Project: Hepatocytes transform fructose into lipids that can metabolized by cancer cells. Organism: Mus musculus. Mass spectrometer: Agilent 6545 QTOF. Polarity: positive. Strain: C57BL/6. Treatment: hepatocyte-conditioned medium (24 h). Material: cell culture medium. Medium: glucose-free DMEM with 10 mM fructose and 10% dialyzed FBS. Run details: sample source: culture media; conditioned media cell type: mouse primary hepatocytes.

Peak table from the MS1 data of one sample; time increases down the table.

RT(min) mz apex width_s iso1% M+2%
1.33 330.2 3.1e2 2 - -
1.33 616.5 2.8e2 4 - -
1.34 198.1 6.6e2 3 - -
1.34 155.1 6.5e2 8 - -
1.34 225.2 6.3e2 5 - -
1.34 264.2 5.0e2 5 - -
1.34 163.1 4.7e2 6 - -
1.34 199.1 4.2e2 4 - -
1.34 238.2 3.5e2 3 - -
1.34 158.1 5.1e2 5 - -
1.34 169.1 5.1e2 5 - -
1.34 156.1 5.0e2 10 - -
1.34 174.1 4.8e2 4 - -
1.34 172.1 4.0e2 3 - -
1.34 201.1 3.8e2 2 - -
1.34 220.1 3.7e2 10 - -
1.34 215.1 3.4e2 4 - -
1.34 232.1 3.4e2 7 - -
1.34 672.4 3.2e2 2 - -
1.34 206.1 3.1e2 2 - -
1.34 214.1 2.8e2 2 - -
1.35 196.1 6.2e2 6 - -
1.35 189.1 5.7e2 5 - -
1.35 164.1 5.5e2 2 - -
1.35 609.4 5.2e2 7 - -
1.35 160.1 5.2e2 2 - -
1.35 182.1 5.2e2 5 - -
1.35 170.1 5.1e2 7 - -
1.35 353.1 4.9e2 7 - -
1.35 155.1 4.9e2 3 - -
1.35 156.1 4.2e2 3 - -
1.35 237.1 4.2e2 4 - -
1.35 760.5 4.0e2 19 - -
1.35 184.1 4.0e2 3 - -
1.35 178.1 3.9e2 3 - -
1.35 653.4 3.9e2 5 - -
1.35 184.1 3.4e2 6 - -
1.35 231.1 3.4e2 3 - -
1.35 157.1 3.4e2 4 - -
1.35 254.2 3.1e2 3 - -
1.36 168.1 6.5e2 5 - -
1.36 315.3 6.2e2 3 - -
1.36 503.3 6.2e2 6 - -
1.36 236.2 5.2e2 4 - -
1.36 191.1 4.7e2 4 - -
1.36 402.2 4.6e2 4 - -
1.36 594.4 4.3e2 5 - -
1.36 229.1 4.2e2 4 - -
1.36 478.3 4.0e2 4 - -
1.36 267.2 3.9e2 3 - -
1.36 229.2 3.8e2 3 - -
1.36 242.1 3.7e2 9 - -
1.36 187.1 3.7e2 2 - -
1.36 178.1 3.7e2 8 - -
1.36 213.1 3.6e2 2 - -
1.36 247.1 3.3e2 2 - -
1.36 161.1 2.8e2 3 - -
1.37 249.1 6.4e2 4 - -
1.37 301.2 5.8e2 2 - -
1.37 165.1 5.7e2 6 - -
1.37 237.2 5.7e2 6 - -
1.37 599.4 5.7e2 4 - -
1.37 206.1 5.0e2 5 - -
1.37 164.1 4.6e2 2 - -
1.37 215.1 4.4e2 4 - -
1.37 190.1 4.4e2 2 - -
1.37 446.3 4.4e2 7 - -
1.37 201.1 4.3e2 3 - -
1.37 235.1 4.0e2 4 - -
1.37 196.1 3.8e2 9 - -
1.37 696.4 3.8e2 6 - -
1.37 572.4 3.6e2 2 - -
1.37 198.1 3.2e2 4 - -
1.37 528.4 2.9e2 4 - -
1.38 181.1 5.7e2 5 - -
1.38 550.3 4.8e2 7 - -
1.38 197.1 4.7e2 7 - -
1.38 198.2 4.3e2 4 - -
1.38 421.1 4.1e2 3 - -
1.38 578.3 3.0e2 3 - -
1.39 150.1 5.7e2 5 - -
1.39 253.1 4.8e2 7 - -
1.39 197.2 4.2e2 4 - -
1.39 234.2 3.8e2 2 - -
1.39 495.2 3.8e2 4 - -
1.39 848.5 3.8e2 9 - -
1.39 892.5 3.5e2 9 - -
1.39 194.2 3.2e2 3 - -
1.39 507.3 2.8e2 3 - -
1.39 526.3 6.3e2 4 - -
1.39 168.1 4.7e2 5 - -
1.39 451.2 3.4e2 3 - -
1.39 216.1 3.3e2 4 - -
1.39 539.3 2.9e2 3 - -
1.40 318.2 4.9e2 6 - -
1.40 362.2 4.1e2 4 - -
1.40 434.3 3.2e2 6 - -
1.41 363.2 6.6e2 3 - -
1.41 225.2 6.3e2 8 - -
1.41 249.1 5.5e2 3 - -
1.41 407.2 5.3e2 6 - -
1.41 511.3 5.3e2 5 - -
1.41 555.3 4.3e2 3 - -
1.41 657.4 4.0e2 3 - -
1.41 638.4 3.6e2 5 - -
1.42 506.3 6.7e2 7 - -
1.42 425.2 6.6e2 5 - -
1.42 418.3 6.6e2 8 - -
1.42 383.1 5.3e2 5 - -
1.42 716.4 3.3e2 2 - -
1.43 467.2 6.3e2 5 - -
1.43 702.9 5.1e2 2 - -
1.43 222.2 4.8e2 8 - -
1.43 566.9 4.3e2 2 - -
1.43 206.2 4.1e2 5 - -
1.43 490.3 3.5e2 5 - -
1.43 431.1 3.4e2 2 - -
1.43 516.0 3.1e2 2 - -
1.44 155.2 6.3e2 2 - -
1.44 247.1 4.5e2 4 - -
1.44 356.1 4.2e2 2 - -
1.44 184.2 5.2e2 2 - -
1.44 338.2 4.8e2 2 - -
1.44 534.3 4.6e2 7 - -
1.44 497.2 4.6e2 3 - -
1.44 164.1 3.7e2 7 - -
1.44 460.3 3.2e2 7 - -
1.44 333.0 2.8e2 5 - -
1.45 190.1 6.3e2 5 - -
1.45 287.1 5.7e2 2 - -
1.45 271.0 5.3e2 4 - -
1.45 386.2 4.7e2 9 - -
1.46 289.1 5.4e2 4 - -
1.46 169.1 3.7e2 2 - -
1.47 416.3 6.1e2 9 - -
1.47 233.1 5.4e2 7 - -
1.47 230.2 4.0e2 4 - -
1.47 267.1 3.5e2 3 - -
1.48 341.2 6.1e2 6 - -
1.48 287.0 4.9e2 10 - -
1.48 225.2 4.8e2 6 - -
1.48 231.1 4.5e2 3 - -
1.48 250.2 3.9e2 6 - -
1.48 354.9 3.2e2 3 - -
1.48 259.1 2.9e2 3 - -
1.48 275.1 2.9e2 4 - -
1.49 309.1 3.2e2 3 - -
1.50 289.2 3.3e2 5 - -
1.51 682.8 4.3e2 5 - -
1.52 205.1 4.8e2 8 - -
1.52 253.2 4.0e2 6 - -
1.53 249.2 5.6e2 9 - -
1.53 372.3 4.2e2 4 - -
1.53 184.2 4.1e2 5 - -
1.53 660.8 4.1e2 7 - -
1.53 300.7 4.0e2 3 - -
1.54 356.2 6.2e2 6 - -
1.54 175.1 6.0e2 3 - -
1.54 181.1 5.5e2 7 - -
1.54 314.2 4.9e2 6 - -
1.54 245.1 4.6e2 5 - -
1.54 167.1 4.7e2 6 - -
1.54 504.3 4.3e2 2 - -
1.54 488.3 3.8e2 3 - -
1.55 289.2 5.2e2 2 - -
1.55 1051.7 4.9e2 3 - -
1.55 160.2 4.4e2 2 - -
1.56 216.1 5.3e2 11 - -
1.56 206.2 5.3e2 2 - -
1.57 576.4 3.8e2 4 - -
1.58 157.1 5.5e2 6 - -
1.58 400.3 4.8e2 7 - -
1.58 434.9 3.7e2 12 - -
1.58 456.8 3.5e2 8 - -
1.59 232.1 3.0e2 5 - -
1.60 176.1 4.0e2 7 - -
1.60 610.8 3.7e2 5 - -
1.60 236.9 3.0e2 12 - -
1.60 744.5 2.6e2 4 - -
1.61 349.1 3.8e2 4 - -
1.61 202.1 3.7e2 6 - -
1.61 892.5 3.6e2 12 - -
1.61 1188.7 2.6e2 4 - -
1.62 243.2 5.6e2 5 - -
1.62 263.2 4.8e2 8 - -
1.62 345.2 4.8e2 7 - -
1.62 167.1 4.6e2 12 - -
1.62 990.7 4.3e2 27 - -
1.62 250.2 3.5e2 4 - -
1.62 200.0 3.4e2 3 - -
1.62 180.1 2.7e2 4 - -
1.63 159.1 6.1e2 6 - -
1.63 211.1 5.4e2 10 - -
1.63 181.2 5.1e2 12 - -
1.63 454.2 4.9e2 6 - -
1.63 814.8 4.8e2 16 - -
1.63 672.4 2.9e2 5 - -
1.63 257.1 6.3e2 7 - -
1.63 167.2 4.7e2 4 - -
1.63 264.2 4.6e2 6 - -
1.64 292.2 5.3e2 7 - -
1.64 638.8 5.1e2 17 - -
1.64 251.1 4.7e2 9 - -
1.64 195.2 4.2e2 7 - -
1.64 760.5 4.1e2 22 - -
1.67 236.2 4.8e2 15 - -
1.67 1166.7 3.8e2 21 - -
1.67 668.5 3.3e2 6 - -
1.67 588.8 2.9e2 2 - -
1.69 445.6 6.5e2 5 - -
1.69 222.1 3.9e2 9 - -
1.70 446.0 5.7e2 9 - -
1.70 1342.7 3.3e2 4 - -
1.71 323.3 4.8e2 5 - -
1.72 230.2 5.9e2 7 - -
1.72 668.0 5.8e2 16 - -
1.72 484.4 3.3e2 5 - -
1.73 848.5 4.2e2 15 - -
1.73 204.1 4.3e2 5 - -
1.73 244.2 4.3e2 5 - -
1.73 378.3 2.5e2 3 - -
1.74 180.2 2.8e2 2 - -
1.75 225.1 6.5e2 8 - -
1.75 234.2 4.8e2 16 - -
1.75 227.2 4.2e2 6 - -
1.76 208.2 4.7e2 5 - -
1.77 588.8 3.1e2 4 - -
1.78 668.5 4.0e2 7 - -
1.79 292.2 4.7e2 11 - -
1.79 195.2 4.2e2 3 - -
1.80 466.2 5.9e2 5 - -
1.81 538.3 3.8e2 6 - -
1.82 278.2 5.6e2 9 - -
1.82 552.3 3.2e2 5 - -
1.83 456.3 3.9e2 5 - -
1.83 473.1 3.8e2 4 - -
1.84 214.9 3.9e2 11 - -
1.87 398.3 4.6e2 5 - -
1.88 357.2 4.0e2 3 - -
1.88 165.1 3.1e2 4 - -
1.88 250.2 6.1e2 16 - -
1.89 373.2 4.4e2 4 - -
1.90 261.1 6.6e2 4 - -
1.91 211.2 6.2e2 10 - -
1.91 484.4 2.4e2 5 - -
1.92 351.2 5.6e2 6 - -
1.92 848.5 4.1e2 5 - -
1.92 566.8 4.1e2 8 - -
1.92 504.3 3.8e2 8 - -
1.92 880.8 3.4e2 22 - -
1.93 425.3 6.1e2 5 - -
1.93 219.2 4.9e2 5 - -
1.93 1342.7 2.6e2 4 - -
1.94 189.1 4.2e2 7 - -
1.97 418.2 5.0e2 7 - -
1.97 622.4 5.1e2 4 - -
1.98 159.1 6.1e2 8 - -
1.98 704.9 5.6e2 37 - -
1.98 185.1 5.4e2 5 - -
1.98 445.2 4.8e2 9 - -
1.99 518.3 4.7e2 8 - -
1.99 157.1 2.7e2 3 - -
2.00 533.3 3.5e2 4 - -
2.00 716.4 3.4e2 21 - -
2.01 158.2 3.9e2 5 - -
2.01 491.3 3.8e2 6 - -
2.02 527.3 3.2e2 4 - -
2.02 262.3 2.8e2 8 - -
2.02 371.2 4.1e2 6 - -
2.02 535.3 3.4e2 5 - -
2.02 1166.7 2.4e2 3 - -
2.05 456.3 4.7e2 7 - -
2.05 1452.7 3.8e2 10 - -
2.07 610.8 3.0e2 9 - -
2.07 409.3 2.5e2 2 - -
2.09 357.2 4.2e2 5 - -
2.09 254.2 3.1e2 5 - -
2.10 588.8 3.5e2 9 - -
2.11 253.2 4.1e2 5 - -
2.11 764.8 3.2e2 18 - -
2.12 513.3 4.1e2 9 - -
2.12 1254.7 3.5e2 17 - -
2.12 760.5 3.2e2 11 - -
2.12 876.5 2.8e2 5 - -
2.13 832.5 3.8e2 9 - -
2.17 566.8 3.2e2 5 - -
2.19 1474.7 4.3e2 178 - -
2.19 848.5 3.5e2 8 - -
2.19 515.4 3.0e2 3 - -
2.20 700.4 4.8e2 16 - -
2.21 788.5 4.1e2 11 - -
2.21 484.4 2.7e2 4 - -
2.21 1166.7 2.5e2 3 - -
2.22 760.5 2.8e2 5 - -
2.23 744.5 4.1e2 13 - -
2.24 269.2 5.4e2 7 - -
2.24 514.4 4.0e2 5 - -
2.26 612.4 4.6e2 7 - -
2.26 880.8 2.8e2 5 - -
2.27 656.4 3.8e2 12 - -
2.27 502.3 4.5e2 7 - -
2.28 415.2 4.3e2 7 - -
2.29 572.4 3.6e2 6 - -
2.30 240.2 6.3e2 6 - -
2.30 434.8 2.9e2 3 - -
2.31 501.4 4.1e2 11 - -
2.32 276.3 3.8e2 6 - -
2.34 499.3 4.7e2 6 - -
2.34 484.4 3.3e2 3 - -
2.34 996.6 2.8e2 3 - -
2.35 1320.7 5.5e2 199 - -
2.35 267.2 5.0e2 6 - -
2.35 498.8 5.0e2 6 - -
2.35 725.5 4.0e2 9 - -
2.35 892.5 3.0e2 15 - -
2.36 848.5 4.2e2 22 - -
2.36 227.3 5.3e2 6 - -
2.36 667.9 2.9e2 6 - -
2.37 483.6 4.9e2 8 - -
2.39 880.8 3.5e2 9 - -
2.41 515.4 4.0e2 10 - -
2.41 1254.7 3.3e2 5 - -
2.42 463.2 5.2e2 4 - -
2.42 572.4 3.3e2 7 - -
2.44 566.8 2.8e2 9 - -
2.45 431.2 6.2e2 7 - -
2.46 582.3 4.4e2 5 - -
2.46 495.2 3.7e2 6 - -
2.47 617.5 4.5e2 9 - -
2.48 542.4 6.6e2 9 - -
2.49 331.1 4.9e2 7 - -
2.49 1254.7 2.3e2 4 - -
2.50 357.3 5.5e2 6 - -
2.50 484.4 2.8e2 4 - -
2.51 249.1 4.4e2 8 - -
2.53 457.3 3.0e2 4 - -
2.54 880.8 2.9e2 4 - -
2.55 369.2 6.3e2 10 - -
2.55 804.5 4.5e2 65 - -
2.56 251.1 4.2e2 7 - -
2.57 251.2 3.9e2 4 - -
2.57 515.4 3.4e2 2 - -
2.58 1518.6 3.5e2 4 - -
2.59 297.2 6.1e2 17 - -
2.59 186.2 5.1e2 7 - -
2.59 716.4 3.3e2 12 - -
2.59 1254.7 3.3e2 2 - -
2.61 473.4 4.1e2 7 - -
2.61 487.4 6.4e2 10 - -
2.62 892.5 3.1e2 8 - -
2.62 672.4 2.9e2 4 - -
2.65 214.9 3.7e2 31 - -
2.65 1452.7 3.5e2 21 - -
2.65 291.3 3.2e2 3 - -
2.66 295.2 5.0e2 8 - -
2.66 1342.7 3.0e2 3 - -
2.70 382.3 4.0e2 7 - -
2.70 230.2 6.4e2 9 - -
2.73 566.8 3.9e2 14 - -
2.75 674.5 6.0e2 9 - -
2.75 600.4 4.7e2 9 - -
2.77 804.5 3.3e2 7 - -
2.78 386.2 4.3e2 5 - -
2.80 313.1 5.1e2 6 - -
2.83 348.3 4.2e2 9 - -
2.83 484.4 3.4e2 5 - -
2.83 716.4 2.9e2 4 - -
2.86 410.2 4.1e2 5 - -
2.87 1342.7 2.9e2 10 - -
2.88 251.1 6.4e2 7 - -
2.88 572.4 3.3e2 4 - -
2.93 302.3 5.5e2 8 - -
2.94 295.2 5.1e2 16 - -
2.95 1166.7 3.1e2 5 - -
2.95 990.7 2.8e2 4 - -
2.96 1276.7 5.9e2 144 - -
2.96 606.3 4.6e2 9 - -
2.98 278.2 3.3e2 7 - -
3.00 1452.7 3.1e2 20 - -
3.02 566.8 4.4e2 26 - -
3.04 587.4 4.1e2 8 - -
3.05 565.4 3.8e2 17 - -
3.05 609.4 3.2e2 6 - -
3.06 277.2 4.0e2 7 - -
3.07 732.5 4.6e2 10 - -
3.08 1078.8 5.8e2 150 - -
3.08 286.3 3.1e2 6 - -
3.09 258.3 4.8e2 8 - -
3.09 502.4 4.6e2 13 - -
3.10 264.2 5.4e2 5 - -
3.10 880.8 2.9e2 4 - -
3.11 565.9 4.3e2 6 - -
3.12 434.8 4.1e2 4 - -
3.13 559.4 3.6e2 3 - -
3.13 572.4 2.9e2 3 - -
3.14 486.3 5.9e2 7 - -
3.14 588.8 4.0e2 55 - -
3.14 515.4 6.2e2 6 - -
3.14 399.2 4.4e2 6 - -
3.14 500.3 4.0e2 10 - -
